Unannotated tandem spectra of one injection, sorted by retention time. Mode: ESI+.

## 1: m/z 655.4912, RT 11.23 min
161.1364|14  176.0646|17  211.0289|16  261.2142|14  282.0603|14  319.2241|16  335.9069|18  336.3187|14  337.3658|14  588.5302|17
589.5471|19  625.7557|14  653.4901|14  655.4935|100

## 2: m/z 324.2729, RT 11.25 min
85.1036|10  99.0157|37  100.0144|7  154.0646|7  157.0870|9  172.0782|8  186.0730|9  224.1462|10  251.1228|7  283.1564|8
301.9804|7  322.3143|11  322.3480|9  324.2728|100

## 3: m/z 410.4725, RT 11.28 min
83.0856|11  125.0193|12  158.1538|12  195.1982|13  210.0915|11  213.0900|13  243.2938|11  270.1469|11  281.1496|12  309.1907|11
309.3375|11  324.2745|13  350.2466|11  410.4719|100

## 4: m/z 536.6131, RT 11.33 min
112.1106|13  132.0204|14  162.0486|14  231.0736|16  254.2858|23  264.2711|29  282.2814|49  282.3194|16  283.2920|20  299.3073|32
303.1870|14  390.3629|15  394.3200|14  536.6105|100

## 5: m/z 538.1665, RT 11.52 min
149.0458|26  225.0432|22  226.0483|19  264.2678|24  281.0569|28  282.0578|19  282.2830|53  282.3310|21  299.0623|69  326.9838|20
415.0337|20  417.0337|17  504.1163|18  536.6127|100

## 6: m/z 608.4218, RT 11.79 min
127.0636|15  169.1081|14  261.8669|16  284.2934|13  293.2258|17  313.2806|13  327.8749|16  353.2664|15  411.3272|14  418.2216|13
430.7701|14  551.9274|13  563.3810|15  608.4236|100

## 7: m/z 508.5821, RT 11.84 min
124.1229|10  198.0244|11  240.2707|11  242.2777|11  254.2884|10  282.3273|10  284.2940|16  465.3035|10  469.3853|22  471.2784|13
493.5426|11  506.1741|11  506.2546|10  508.5802|100

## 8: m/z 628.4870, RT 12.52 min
82.0684|7  117.0551|8  155.1442|8  226.9622|8  256.0984|7  358.0758|7  410.0609|7  423.2599|9  493.5514|7  560.5001|100
561.5044|46  562.5103|19  563.5032|16  575.3365|7

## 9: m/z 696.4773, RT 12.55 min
88.0403|10  204.1321|7  284.2739|7  301.1751|8  304.0244|7  510.4621|9  527.0777|8  551.6221|7  557.8959|8  560.5016|100
561.5037|34  562.5051|15  606.5651|8  694.6244|15

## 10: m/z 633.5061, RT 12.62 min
245.1513|19  258.1578|20  264.2816|17  283.2699|17  322.2371|19  378.2980|20  503.4944|17  562.5093|43  562.5620|29  596.5134|18
617.7800|21  630.5860|37  631.4918|21  633.5032|100

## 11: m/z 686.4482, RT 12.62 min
124.0897|9  148.0521|9  168.0600|9  205.1078|12  221.1798|11  226.2311|10  227.1979|9  282.2738|10  349.1058|10  495.0154|9
560.5024|100  561.5079|29  619.7133|8  683.5740|9

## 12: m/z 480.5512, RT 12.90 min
158.1147|8  158.9657|8  176.0694|9  195.0172|8  216.9223|7  226.2476|14  230.2473|8  242.8376|8  258.2829|7  282.3234|8
415.2622|8  445.3258|9  478.5031|7  480.5491|100

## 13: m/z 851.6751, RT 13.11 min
146.9827|30  184.0745|33  187.0981|27  189.1241|38  190.1081|27  191.0911|26  599.5056|25  723.4951|62  724.5079|28  782.5705|100
783.5741|56  848.6673|26  849.6404|27  851.6776|73

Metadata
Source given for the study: Homo sapiens
Instrument: maXis
Preparation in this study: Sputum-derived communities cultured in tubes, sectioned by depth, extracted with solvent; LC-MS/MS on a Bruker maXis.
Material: sputum culture section
Dataset: 3D WinCF Tubes
Repository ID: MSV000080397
